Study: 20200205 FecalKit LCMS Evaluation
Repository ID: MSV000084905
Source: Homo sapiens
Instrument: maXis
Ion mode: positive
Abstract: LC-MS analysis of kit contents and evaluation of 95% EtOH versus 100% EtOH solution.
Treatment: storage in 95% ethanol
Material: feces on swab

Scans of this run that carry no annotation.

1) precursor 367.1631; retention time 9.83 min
{"ms2": [[94.981, 12], [123.019, 17], [135.053, 12], [151.053, 15], [179.049, 23], [181.065, 28], [193.065, 14], [195.080, 27], [197.061, 19], [197.116, 13], [219.083, 14], [223.076, 30], [233.267, 16], [237.093, 22], [251.111, 13], [261.094, 12], [293.122, 16], [331.111, 13], [365.151, 41], [365.181, 45], [365.215, 26], [367.160, 100]]}

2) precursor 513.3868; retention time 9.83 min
{"ms2": [[107.018, 3], [123.016, 6], [147.016, 19], [193.066, 3], [208.135, 3], [223.075, 4], [237.096, 4], [256.256, 3], [282.097, 4], [287.140, 3], [294.186, 3], [295.147, 3], [340.161, 3], [383.158, 3], [383.982, 3], [386.183, 3], [411.326, 4], [510.279, 3], [510.451, 4], [511.247, 20], [511.328, 3], [513.385, 100]]}

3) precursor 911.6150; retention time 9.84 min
{"ms2": [[137.031, 9], [151.062, 7], [195.087, 8], [247.161, 6], [260.087, 7], [298.127, 9], [415.185, 7], [419.222, 7], [476.338, 9], [513.155, 8], [607.408, 8], [654.521, 7], [687.595, 6], [749.545, 9], [751.684, 7], [907.520, 10], [907.641, 11], [909.505, 9], [909.636, 9], [909.679, 7], [909.748, 7], [911.608, 100]]}

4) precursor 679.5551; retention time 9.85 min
{"ms2": [[80.918, 7], [81.038, 6], [137.084, 4], [237.089, 7], [255.198, 5], [269.220, 5], [315.095, 5], [330.148, 6], [333.198, 5], [368.230, 5], [369.259, 4], [395.959, 4], [418.151, 5], [427.226, 5], [479.350, 6], [513.386, 17], [635.456, 4], [646.481, 5], [676.456, 12], [677.358, 4], [677.512, 40], [679.546, 100]]}

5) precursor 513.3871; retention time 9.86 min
{"ms2": [[83.055, 2], [111.988, 1], [123.016, 3], [132.998, 2], [147.017, 25], [161.040, 2], [181.067, 1], [197.059, 2], [220.121, 2], [237.103, 2], [279.138, 2], [307.136, 2], [311.141, 1], [321.153, 1], [371.310, 1], [411.312, 5], [412.323, 2], [510.261, 2], [511.244, 10], [511.286, 4], [511.371, 1], [513.386, 100]]}

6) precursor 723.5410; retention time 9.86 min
{"ms2": [[117.064, 10], [123.015, 11], [165.071, 14], [173.112, 11], [195.080, 14], [305.866, 11], [323.132, 11], [337.154, 8], [345.151, 10], [413.287, 8], [417.728, 14], [463.216, 10], [684.484, 8], [685.433, 40], [686.442, 29], [687.496, 12], [720.561, 13], [721.153, 18], [721.391, 12], [721.535, 35], [721.610, 12], [723.538, 100]]}

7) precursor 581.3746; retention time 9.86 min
{"ms2": [[109.075, 18], [147.017, 22], [177.067, 14], [179.080, 13], [251.229, 11], [283.115, 11], [293.125, 17], [295.143, 16], [309.206, 12], [322.199, 11], [411.225, 17], [513.385, 100], [514.384, 27], [515.389, 22], [549.544, 11], [566.558, 16], [578.486, 16], [578.551, 18], [578.654, 40], [579.290, 33], [579.348, 25], [579.393, 16]]}

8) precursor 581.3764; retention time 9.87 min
{"ms2": [[82.979, 4], [114.062, 4], [147.015, 13], [150.116, 6], [161.111, 4], [181.069, 6], [209.059, 5], [221.096, 4], [237.133, 4], [289.128, 5], [314.114, 5], [336.040, 4], [365.209, 5], [391.194, 5], [513.387, 100], [514.389, 40], [562.316, 4], [578.460, 8], [578.656, 4], [579.287, 12], [579.484, 9], [579.651, 7]]}

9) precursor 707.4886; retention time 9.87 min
{"ms2": [[99.054, 10], [101.068, 9], [165.038, 9], [179.070, 8], [239.073, 13], [321.786, 11], [331.207, 12], [356.284, 9], [397.918, 9], [437.209, 9], [513.389, 10], [539.388, 11], [574.384, 9], [639.497, 100], [640.492, 52], [672.386, 9], [703.558, 10], [704.434, 10], [704.527, 9], [704.572, 15], [705.560, 28], [705.835, 10]]}

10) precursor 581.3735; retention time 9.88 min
{"ms2": [[122.072, 4], [123.014, 4], [147.017, 22], [165.079, 4], [193.079, 6], [201.007, 4], [205.064, 4], [293.124, 5], [333.269, 4], [336.180, 4], [404.357, 4], [411.320, 4], [513.387, 100], [514.393, 37], [515.400, 6], [560.520, 6], [578.585, 7], [578.658, 15], [579.230, 5], [579.274, 7], [579.383, 7], [581.367, 27]]}

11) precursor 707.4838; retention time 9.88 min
{"ms2": [[175.114, 22], [181.064, 14], [191.168, 12], [293.125, 14], [324.214, 17], [384.782, 11], [445.329, 11], [513.376, 20], [577.970, 11], [588.376, 14], [615.509, 15], [639.493, 100], [640.496, 35], [641.505, 20], [679.463, 16], [704.585, 14], [705.341, 19], [705.393, 15], [705.523, 20], [705.559, 21], [705.977, 22], [707.482, 42]]}

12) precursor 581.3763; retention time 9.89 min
{"ms2": [[97.073, 5], [117.939, 6], [147.017, 22], [181.062, 6], [221.136, 5], [235.117, 5], [240.128, 5], [277.127, 6], [344.274, 8], [395.192, 5], [439.329, 5], [513.386, 100], [514.380, 21], [515.396, 5], [538.969, 5], [578.307, 4], [578.362, 7], [578.572, 6], [579.296, 13], [579.333, 9], [579.663, 10], [581.372, 27]]}

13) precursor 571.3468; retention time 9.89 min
{"ms2": [[147.015, 41], [181.061, 6], [197.066, 6], [201.050, 7], [209.059, 12], [250.105, 6], [252.250, 8], [284.280, 17], [293.088, 7], [296.120, 6], [311.059, 6], [349.156, 7], [433.310, 6], [440.234, 7], [513.388, 100], [514.396, 12], [515.392, 12], [568.525, 8], [568.610, 6], [569.294, 20], [569.489, 7], [571.345, 25]]}

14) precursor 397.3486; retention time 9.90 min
{"ms2": [[123.017, 4], [158.947, 2], [181.064, 5], [185.089, 2], [186.097, 2], [187.104, 17], [188.107, 4], [199.054, 3], [207.080, 4], [213.097, 3], [235.111, 3], [267.098, 3], [283.099, 3], [311.140, 2], [337.124, 3], [349.178, 3], [359.244, 3], [382.329, 2], [395.102, 3], [395.160, 11], [395.202, 12], [397.351, 100]]}

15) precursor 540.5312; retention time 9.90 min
{"ms2": [[123.016, 23], [123.055, 13], [181.064, 13], [221.063, 18], [237.090, 22], [251.110, 17], [256.247, 23], [257.255, 20], [267.109, 12], [281.122, 14], [282.266, 21], [284.277, 38], [293.125, 26], [295.142, 13], [300.278, 20], [351.207, 13], [522.523, 100], [523.535, 42], [537.263, 32], [537.533, 15], [538.506, 24], [540.536, 71]]}

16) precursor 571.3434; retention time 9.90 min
{"ms2": [[132.997, 30], [147.018, 33], [179.048, 29], [181.062, 17], [187.140, 14], [201.007, 16], [203.089, 27], [237.091, 17], [251.076, 14], [253.092, 20], [259.156, 14], [305.281, 16], [321.124, 15], [353.191, 14], [381.195, 19], [383.159, 14], [407.151, 14], [513.386, 100], [514.393, 61], [569.259, 14], [569.319, 25], [571.337, 52]]}

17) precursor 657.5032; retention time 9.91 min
{"ms2": [[81.037, 9], [277.094, 7], [283.244, 10], [320.821, 7], [326.258, 8], [329.098, 7], [346.237, 8], [357.269, 9], [358.233, 17], [367.173, 9], [401.154, 7], [401.260, 24], [416.302, 7], [435.108, 7], [654.304, 8], [654.515, 40], [655.294, 8], [655.325, 12], [655.369, 9], [655.532, 67], [655.600, 15], [657.507, 100]]}

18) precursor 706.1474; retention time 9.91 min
{"ms2": [[177.114, 18], [197.060, 28], [255.103, 15], [338.871, 17], [410.302, 16], [419.255, 23], [513.380, 25], [514.390, 23], [575.498, 19], [635.449, 17], [639.492, 26], [644.451, 20], [683.777, 18], [691.991, 15], [702.451, 17], [702.972, 21], [703.391, 17], [703.517, 51], [703.576, 22], [704.394, 22], [704.578, 15], [706.154, 100]]}

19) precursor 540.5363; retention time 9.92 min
{"ms2": [[99.089, 9], [123.016, 30], [156.932, 10], [164.060, 14], [205.065, 10], [251.110, 14], [254.263, 12], [256.249, 18], [257.251, 15], [266.273, 32], [284.286, 26], [295.101, 16], [300.279, 37], [377.233, 9], [483.176, 11], [503.324, 10], [522.520, 100], [523.519, 21], [537.269, 33], [537.634, 10], [538.525, 16], [540.537, 68]]}

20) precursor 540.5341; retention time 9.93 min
{"ms2": [[123.014, 14], [195.081, 20], [245.067, 14], [247.141, 17], [253.125, 14], [254.272, 16], [256.253, 21], [266.265, 17], [278.186, 14], [282.271, 21], [284.290, 31], [295.130, 14], [300.279, 28], [302.317, 14], [365.184, 20], [504.507, 15], [522.524, 100], [523.527, 35], [537.266, 41], [538.284, 17], [538.508, 16], [540.535, 77]]}

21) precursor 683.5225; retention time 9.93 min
{"ms2": [[133.001, 28], [156.121, 11], [211.085, 12], [251.077, 10], [381.345, 10], [401.259, 55], [402.268, 14], [425.328, 12], [513.390, 52], [514.390, 32], [668.554, 10], [669.237, 11], [680.386, 14], [680.536, 42], [680.598, 15], [680.720, 19], [680.872, 13], [681.325, 23], [681.392, 12], [681.552, 25], [681.617, 22], [683.524, 100]]}

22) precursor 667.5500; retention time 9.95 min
{"ms2": [[233.166, 6], [279.149, 4], [296.323, 5], [311.288, 7], [325.217, 4], [366.343, 6], [384.134, 5], [416.300, 6], [496.263, 6], [497.271, 5], [513.377, 7], [552.331, 4], [630.453, 4], [631.465, 7], [652.735, 5], [663.569, 4], [664.455, 12], [664.546, 5], [665.454, 10], [665.510, 8], [665.566, 7], [667.554, 100]]}

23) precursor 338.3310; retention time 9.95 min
{"ms2": [[83.052, 5], [85.070, 10], [97.037, 8], [100.047, 8], [111.089, 7], [123.017, 11], [123.092, 5], [125.108, 6], [139.090, 5], [163.131, 5], [184.156, 5], [199.175, 6], [221.210, 5], [247.232, 4], [252.171, 5], [256.261, 5], [265.099, 5], [303.292, 8], [304.297, 4], [321.308, 13], [322.308, 6], [338.333, 100]]}

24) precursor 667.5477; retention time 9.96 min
{"ms2": [[186.099, 3], [311.096, 3], [364.275, 3], [366.341, 8], [373.150, 3], [384.135, 3], [423.200, 3], [495.255, 6], [496.263, 5], [552.328, 3], [601.501, 3], [608.391, 5], [631.467, 7], [632.469, 3], [633.482, 5], [638.891, 3], [664.459, 8], [664.550, 4], [665.359, 4], [665.477, 4], [665.530, 9], [667.551, 100]]}

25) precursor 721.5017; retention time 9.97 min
{"ms2": [[237.091, 3], [301.203, 4], [383.130, 6], [419.251, 22], [439.200, 7], [440.200, 4], [495.257, 6], [551.323, 11], [552.330, 3], [607.388, 6], [663.457, 20], [664.467, 8], [675.494, 100], [676.499, 57], [677.501, 9], [685.439, 73], [686.443, 13], [718.230, 4], [719.221, 3], [719.556, 4], [719.615, 4], [721.498, 5]]}

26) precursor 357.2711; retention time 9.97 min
{"ms2": [[119.060, 6], [121.077, 11], [135.092, 5], [149.109, 9], [153.069, 8], [159.097, 5], [161.111, 8], [189.147, 5], [195.121, 7], [201.145, 7], [207.120, 5], [209.149, 5], [215.156, 5], [221.138, 9], [222.140, 6], [229.145, 5], [239.067, 5], [253.137, 6], [261.169, 5], [275.190, 5], [301.205, 7], [357.270, 100]]}

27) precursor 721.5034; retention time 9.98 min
{"ms2": [[279.107, 2], [301.200, 5], [327.068, 3], [383.131, 3], [419.248, 21], [420.253, 8], [439.200, 5], [460.278, 2], [495.260, 6], [551.332, 5], [607.385, 3], [663.454, 15], [664.450, 6], [675.496, 100], [676.498, 39], [677.501, 8], [685.341, 2], [685.438, 80], [686.445, 8], [717.737, 3], [718.219, 3], [719.560, 5]]}

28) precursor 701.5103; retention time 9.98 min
{"ms2": [[114.079, 4], [165.071, 4], [193.064, 4], [215.126, 3], [273.168, 3], [327.216, 6], [329.144, 4], [370.231, 6], [377.254, 4], [381.184, 4], [401.235, 3], [419.247, 41], [420.249, 12], [467.325, 3], [563.518, 4], [583.391, 4], [637.539, 5], [679.458, 4], [698.567, 4], [699.415, 5], [699.488, 6], [701.509, 100]]}

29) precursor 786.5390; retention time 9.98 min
{"ms2": [[122.071, 100], [123.075, 5], [124.062, 87], [125.066, 8], [383.131, 7], [419.244, 9], [439.202, 9], [495.264, 13], [496.264, 6], [551.329, 9], [552.326, 8], [607.388, 8], [663.455, 36], [664.457, 11], [665.450, 6], [675.503, 5], [701.504, 7], [743.489, 10], [784.198, 8], [784.538, 14], [784.874, 7], [786.534, 6]]}

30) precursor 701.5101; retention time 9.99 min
{"ms2": [[117.064, 3], [186.104, 4], [273.201, 4], [286.850, 5], [302.194, 4], [306.196, 3], [327.217, 7], [347.184, 3], [401.247, 5], [419.246, 43], [420.248, 5], [425.340, 5], [631.480, 5], [633.479, 3], [679.455, 4], [698.480, 3], [698.612, 3], [699.334, 4], [699.386, 7], [699.465, 4], [699.630, 4], [701.513, 100]]}

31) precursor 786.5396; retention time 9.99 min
{"ms2": [[122.071, 100], [123.072, 5], [124.062, 67], [125.066, 4], [327.068, 6], [383.134, 6], [384.142, 3], [439.201, 9], [440.202, 6], [495.258, 14], [496.269, 6], [551.328, 12], [552.331, 5], [607.392, 9], [608.394, 3], [663.455, 27], [664.457, 11], [675.496, 7], [784.203, 2], [784.534, 5], [784.874, 3], [786.533, 6]]}

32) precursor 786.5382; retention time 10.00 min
{"ms2": [[122.071, 100], [123.074, 9], [124.061, 78], [125.063, 6], [327.068, 5], [383.132, 8], [384.141, 2], [439.199, 7], [495.263, 13], [496.269, 3], [551.327, 7], [552.328, 5], [607.391, 13], [608.393, 5], [663.453, 38], [664.459, 12], [665.463, 4], [675.494, 6], [743.491, 3], [784.540, 4], [784.874, 5], [786.540, 7]]}

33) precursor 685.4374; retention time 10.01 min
{"ms2": [[685.437, 100]]}

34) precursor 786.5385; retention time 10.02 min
{"ms2": [[122.071, 100], [123.074, 14], [124.061, 69], [125.064, 9], [327.066, 3], [383.128, 3], [439.196, 12], [440.202, 3], [495.264, 17], [496.268, 8], [551.328, 14], [552.329, 6], [607.391, 8], [608.392, 6], [663.454, 31], [664.457, 20], [665.458, 3], [675.492, 3], [676.505, 3], [784.200, 3], [784.549, 3], [786.533, 4]]}

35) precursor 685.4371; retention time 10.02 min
{"ms2": [[685.437, 100]]}

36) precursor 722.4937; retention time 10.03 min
{"ms2": [[383.131, 3], [419.247, 5], [439.196, 4], [495.262, 4], [551.325, 5], [607.389, 3], [608.391, 2], [663.454, 10], [664.458, 4], [675.496, 17], [676.494, 9], [685.437, 100], [686.440, 25]]}

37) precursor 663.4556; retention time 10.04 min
{"ms2": [[124.062, 9], [251.029, 29], [309.271, 10], [327.068, 30], [383.134, 56], [384.140, 11], [439.198, 41], [440.200, 14], [495.262, 66], [496.266, 37], [497.274, 9], [551.330, 75], [552.328, 23], [553.328, 9], [607.385, 37], [608.389, 14], [629.457, 10], [631.458, 11], [643.551, 10], [659.943, 8], [661.539, 26], [663.459, 100]]}

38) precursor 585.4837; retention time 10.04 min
{"ms2": [[123.016, 10], [124.023, 11], [150.041, 7], [181.071, 14], [197.058, 7], [265.129, 8], [267.109, 14], [281.141, 7], [284.103, 7], [303.218, 7], [311.192, 7], [313.279, 9], [321.151, 7], [346.149, 8], [357.084, 7], [358.123, 7], [394.123, 7], [447.236, 7], [529.318, 7], [582.313, 7], [583.340, 9], [585.485, 100]]}

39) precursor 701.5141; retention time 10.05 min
{"ms2": [[127.018, 4], [369.189, 4], [389.243, 4], [414.297, 6], [419.248, 31], [420.252, 9], [427.249, 3], [458.239, 3], [495.103, 4], [631.464, 6], [633.482, 4], [637.511, 6], [639.475, 3], [698.455, 5], [698.599, 6], [699.056, 5], [699.257, 3], [699.361, 6], [699.483, 7], [699.579, 5], [699.959, 3], [701.511, 100]]}

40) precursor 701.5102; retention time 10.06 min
{"ms2": [[165.075, 5], [325.204, 4], [327.222, 6], [414.298, 5], [419.246, 35], [420.251, 6], [631.453, 7], [632.502, 4], [633.488, 4], [634.464, 6], [637.516, 8], [641.438, 4], [698.464, 4], [698.612, 5], [698.670, 5], [699.064, 4], [699.333, 4], [699.485, 8], [699.581, 6], [699.627, 4], [699.946, 4], [701.511, 100]]}

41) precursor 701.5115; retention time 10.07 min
{"ms2": [[80.999, 4], [151.088, 3], [177.103, 4], [251.070, 5], [327.215, 8], [387.195, 3], [401.237, 10], [414.290, 10], [419.248, 46], [420.247, 16], [439.222, 4], [631.474, 8], [632.471, 6], [634.460, 4], [637.514, 6], [698.626, 5], [699.318, 4], [699.446, 5], [699.558, 8], [699.626, 5], [699.968, 11], [701.510, 100]]}

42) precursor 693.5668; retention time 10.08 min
{"ms2": [[137.033, 4], [140.088, 4], [144.058, 4], [149.074, 4], [173.116, 4], [197.060, 4], [207.080, 4], [273.835, 4], [307.137, 5], [325.143, 4], [339.259, 4], [347.206, 4], [414.291, 10], [416.309, 4], [625.514, 6], [632.476, 6], [633.481, 4], [676.573, 5], [690.447, 6], [690.539, 8], [691.530, 11], [693.564, 100]]}

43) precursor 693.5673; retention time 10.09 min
{"ms2": [[80.920, 7], [173.111, 5], [271.120, 4], [273.176, 4], [289.091, 3], [321.098, 3], [353.262, 9], [356.305, 4], [438.278, 4], [549.363, 3], [630.553, 4], [631.467, 12], [633.478, 8], [634.434, 4], [638.520, 5], [676.602, 5], [689.867, 5], [691.458, 11], [691.512, 6], [691.567, 9], [691.727, 5], [693.565, 100]]}

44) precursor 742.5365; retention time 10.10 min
{"ms2": [[82.913, 20], [237.095, 10], [259.151, 13], [317.198, 21], [419.245, 21], [446.314, 11], [458.259, 44], [459.264, 52], [676.456, 19], [682.555, 10], [701.518, 69], [702.515, 13], [703.513, 12], [739.318, 10], [739.498, 38], [739.580, 25], [739.748, 16], [740.164, 14], [740.503, 29], [740.581, 12], [740.845, 11], [742.542, 100]]}

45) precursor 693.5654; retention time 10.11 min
{"ms2": [[90.947, 4], [130.068, 3], [279.110, 3], [293.127, 2], [353.257, 6], [386.309, 2], [409.258, 2], [414.296, 3], [448.343, 2], [527.395, 3], [625.510, 3], [632.470, 5], [633.482, 8], [634.458, 4], [676.572, 4], [677.583, 3], [690.491, 4], [690.548, 3], [691.445, 4], [691.510, 7], [691.822, 3], [693.563, 100]]}

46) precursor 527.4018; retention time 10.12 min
{"ms2": [[147.015, 4], [161.035, 18], [165.030, 3], [177.104, 3], [181.067, 6], [197.059, 3], [226.934, 8], [255.107, 3], [269.106, 3], [295.141, 8], [315.217, 3], [330.149, 3], [353.176, 4], [361.119, 3], [381.141, 3], [412.320, 4], [468.995, 3], [524.293, 4], [524.601, 9], [525.256, 7], [525.305, 13], [527.404, 100]]}

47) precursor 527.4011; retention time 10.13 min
{"ms2": [[79.994, 4], [133.070, 4], [147.017, 16], [161.033, 27], [181.064, 6], [188.050, 4], [193.098, 4], [211.079, 4], [218.899, 4], [219.120, 4], [253.128, 4], [254.978, 5], [267.109, 5], [277.083, 4], [299.079, 4], [325.166, 5], [454.212, 4], [467.188, 5], [524.309, 5], [525.249, 7], [525.290, 11], [527.403, 100]]}

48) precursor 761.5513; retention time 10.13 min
{"ms2": [[109.072, 8], [267.112, 7], [399.187, 8], [417.248, 8], [419.257, 29], [439.226, 9], [625.508, 8], [631.443, 9], [633.504, 7], [693.566, 100], [694.563, 37], [695.568, 9], [727.519, 10], [740.621, 7], [744.505, 7], [757.616, 8], [758.557, 8], [758.749, 11], [759.009, 12], [759.362, 9], [759.486, 19], [759.769, 8]]}

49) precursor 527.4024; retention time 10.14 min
{"ms2": [[115.101, 2], [121.036, 2], [147.015, 15], [148.938, 2], [161.035, 8], [162.037, 3], [191.009, 3], [206.069, 2], [208.087, 2], [220.152, 2], [237.092, 4], [239.073, 3], [283.188, 3], [411.314, 3], [443.356, 2], [471.236, 2], [524.277, 4], [524.599, 4], [525.247, 9], [525.286, 9], [525.407, 3], [527.404, 100]]}

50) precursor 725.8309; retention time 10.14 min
{"ms2": [[161.109, 4], [180.092, 4], [244.125, 7], [255.200, 8], [256.197, 5], [283.136, 5], [315.096, 6], [417.202, 4], [526.350, 5], [633.707, 4], [667.543, 5], [685.438, 100], [686.445, 34], [687.443, 5], [688.438, 4], [712.606, 4], [722.487, 7], [722.594, 5], [723.356, 5], [723.540, 4], [724.166, 5], [725.832, 51]]}

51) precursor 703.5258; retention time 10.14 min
{"ms2": [[324.191, 9], [325.153, 9], [403.179, 9], [417.229, 7], [419.246, 100], [420.248, 38], [632.471, 11], [633.476, 41], [634.434, 8], [634.477, 9], [635.474, 11], [642.838, 9], [699.969, 26], [700.449, 7], [700.562, 10], [700.711, 25], [700.967, 8], [701.365, 14], [701.419, 13], [701.501, 52], [701.567, 25], [703.528, 69]]}

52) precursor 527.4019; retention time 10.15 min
{"ms2": [[132.999, 8], [137.034, 6], [147.015, 24], [161.034, 3], [197.061, 3], [212.087, 3], [247.154, 3], [255.108, 3], [267.107, 3], [299.154, 3], [309.114, 3], [325.150, 3], [351.196, 4], [357.143, 3], [393.204, 3], [425.340, 4], [508.961, 3], [524.266, 3], [524.603, 7], [525.271, 7], [525.300, 5], [527.402, 100]]}

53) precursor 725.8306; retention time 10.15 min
{"ms2": [[192.057, 8], [197.063, 6], [197.106, 6], [223.131, 7], [329.162, 9], [413.191, 6], [419.248, 6], [420.255, 7], [511.449, 6], [643.213, 6], [650.551, 6], [668.566, 8], [669.557, 9], [685.435, 100], [686.431, 50], [687.448, 26], [705.596, 6], [722.486, 6], [722.719, 13], [723.381, 7], [723.536, 9], [725.830, 52]]}

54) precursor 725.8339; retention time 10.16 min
{"ms2": [[172.088, 6], [233.162, 8], [249.099, 5], [253.126, 5], [255.102, 8], [279.109, 5], [297.181, 6], [340.663, 5], [350.152, 5], [419.250, 9], [662.441, 5], [667.541, 8], [668.549, 9], [685.437, 87], [686.443, 52], [687.444, 18], [722.250, 6], [723.352, 13], [723.388, 12], [723.486, 7], [723.568, 13], [725.832, 100]]}

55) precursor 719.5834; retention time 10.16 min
{"ms2": [[111.090, 8], [123.017, 11], [195.086, 8], [322.208, 8], [357.274, 24], [402.263, 7], [409.275, 7], [463.353, 9], [552.327, 9], [565.740, 7], [615.734, 7], [652.934, 7], [663.445, 8], [663.537, 7], [699.973, 8], [707.666, 7], [716.514, 9], [716.983, 14], [717.236, 29], [717.539, 22], [717.596, 7], [719.584, 100]]}

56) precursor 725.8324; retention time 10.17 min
{"ms2": [[99.052, 5], [123.012, 5], [367.130, 6], [419.248, 13], [495.255, 5], [528.414, 5], [638.769, 5], [664.465, 5], [666.548, 7], [685.438, 68], [686.445, 34], [687.451, 7], [690.460, 5], [708.326, 5], [722.482, 6], [722.599, 5], [722.726, 6], [723.376, 9], [723.457, 12], [723.568, 6], [724.163, 8], [725.834, 100]]}

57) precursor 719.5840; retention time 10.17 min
{"ms2": [[228.805, 8], [249.100, 12], [343.159, 9], [357.281, 8], [375.164, 8], [412.196, 7], [460.264, 8], [463.363, 10], [466.364, 8], [496.331, 12], [528.388, 8], [551.311, 10], [651.537, 9], [685.113, 9], [689.759, 8], [693.460, 10], [716.615, 10], [717.036, 8], [717.513, 15], [717.573, 9], [717.733, 35], [719.583, 100]]}

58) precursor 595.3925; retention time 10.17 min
{"ms2": [[132.997, 15], [147.019, 26], [163.053, 17], [175.995, 12], [197.061, 25], [211.076, 12], [251.110, 22], [267.100, 21], [295.101, 14], [311.294, 11], [333.115, 12], [379.172, 21], [406.308, 12], [425.332, 16], [527.406, 100], [528.410, 39], [529.409, 16], [537.339, 18], [592.331, 24], [593.276, 32], [593.499, 12], [595.390, 41]]}

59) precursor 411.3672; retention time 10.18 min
{"ms2": [[123.014, 14], [137.035, 8], [165.072, 7], [177.068, 8], [179.047, 9], [179.088, 11], [186.095, 9], [187.103, 30], [188.106, 11], [193.069, 7], [199.104, 12], [209.063, 8], [271.048, 7], [293.128, 7], [294.070, 9], [295.139, 15], [333.148, 7], [409.172, 28], [409.210, 59], [409.261, 11], [409.333, 8], [411.368, 100]]}

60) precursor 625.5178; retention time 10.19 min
{"ms2": [[134.074, 3], [163.053, 3], [229.900, 3], [245.925, 5], [247.989, 3], [248.903, 3], [251.071, 4], [288.917, 4], [295.138, 3], [302.204, 3], [309.943, 3], [476.000, 4], [477.982, 4], [532.867, 3], [540.010, 6], [551.372, 3], [622.030, 100], [622.549, 3], [623.039, 20], [623.357, 6], [623.468, 3], [625.512, 40]]}

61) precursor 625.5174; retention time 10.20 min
{"ms2": [[123.063, 8], [151.045, 5], [189.075, 6], [197.058, 7], [202.145, 5], [221.096, 7], [223.078, 6], [237.106, 6], [247.919, 8], [269.918, 5], [287.185, 7], [289.929, 9], [352.947, 5], [455.973, 6], [540.000, 9], [557.387, 6], [622.028, 100], [623.034, 31], [623.313, 12], [623.380, 6], [623.590, 7], [625.515, 72]]}

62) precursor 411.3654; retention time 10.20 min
{"ms2": [[137.114, 4], [179.101, 3], [186.096, 5], [187.103, 36], [188.104, 6], [193.066, 4], [200.110, 5], [209.039, 4], [211.051, 4], [231.047, 3], [237.100, 4], [237.129, 4], [287.109, 4], [293.087, 4], [321.157, 5], [335.145, 5], [349.150, 4], [371.241, 3], [409.133, 4], [409.174, 8], [409.213, 17], [411.369, 100]]}

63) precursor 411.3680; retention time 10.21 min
{"ms2": [[123.016, 9], [146.072, 3], [149.077, 3], [157.051, 3], [172.075, 3], [185.083, 3], [186.094, 5], [187.104, 40], [188.102, 8], [191.129, 3], [192.086, 3], [199.102, 4], [223.079, 5], [225.060, 3], [237.098, 5], [251.116, 4], [263.114, 5], [291.152, 6], [365.223, 3], [393.225, 4], [409.213, 25], [411.366, 100]]}
